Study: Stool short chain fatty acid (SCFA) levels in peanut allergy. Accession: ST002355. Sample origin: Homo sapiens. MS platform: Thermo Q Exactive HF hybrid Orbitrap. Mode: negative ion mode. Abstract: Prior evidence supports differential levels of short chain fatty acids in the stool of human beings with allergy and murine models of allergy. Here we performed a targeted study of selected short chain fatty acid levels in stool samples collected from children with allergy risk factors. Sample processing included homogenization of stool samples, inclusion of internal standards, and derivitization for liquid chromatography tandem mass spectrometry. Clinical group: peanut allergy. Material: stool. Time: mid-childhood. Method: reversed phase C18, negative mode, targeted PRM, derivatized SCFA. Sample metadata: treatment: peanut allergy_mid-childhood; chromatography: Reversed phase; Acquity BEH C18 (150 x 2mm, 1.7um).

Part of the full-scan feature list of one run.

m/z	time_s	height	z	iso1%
489.1959	489	2.2e5	1	17
262.0815	489	1.7e5	-	-
224.2131	489	1.0e5	-	-
209.1119	489	9.1e4	-	-
293.0950	489	3.5e5	1	14
323.0843	489	1.2e5	-	-
325.9934	489	7.7e4	-	-
257.0055	489	4.8e4	-	-
221.0045	489	4.5e4	-	-
288.1031	490	1.9e6	-	-
321.9980	490	6.5e5	-	-
315.1392	490	9.2e4	-	-
384.9358	490	6.7e4	-	-
340.1035	490	4.7e4	-	-
261.0840	490	1.4e7	1	12
487.1989	490	6.3e5	1	25
343.0432	490	2.3e5	-	-
323.0059	490	2.1e5	-	-
325.0039	490	1.6e5	-	-
332.0269	490	1.0e5	-	-
264.0782	490	5.3e4	-	-
233.1547	490	4.9e4	-	-
245.0016	490	4.6e4	-	-
225.1069	490	1.9e8	1	11
271.1130	490	2.8e6	1	10
226.1044	490	1.9e6	1	12
451.2222	490	1.8e6	1	21
370.0299	490	4.3e5	1	13
327.0327	490	1.6e5	-	-
276.9918	490	1.6e5	-	-
323.0750	490	1.4e5	-	-
182.1008	490	8.3e4	-	-
260.0777	490	7.9e4	-	-
317.0036	490	5.0e4	-	-
448.2034	491	6.5e5	1	25
224.1009	491	5.4e5	-	-
339.1003	491	2.6e5	-	-
152.0456	491	9.4e4	-	-
329.0280	491	8.8e4	-	-
236.9988	491	4.9e4	-	-
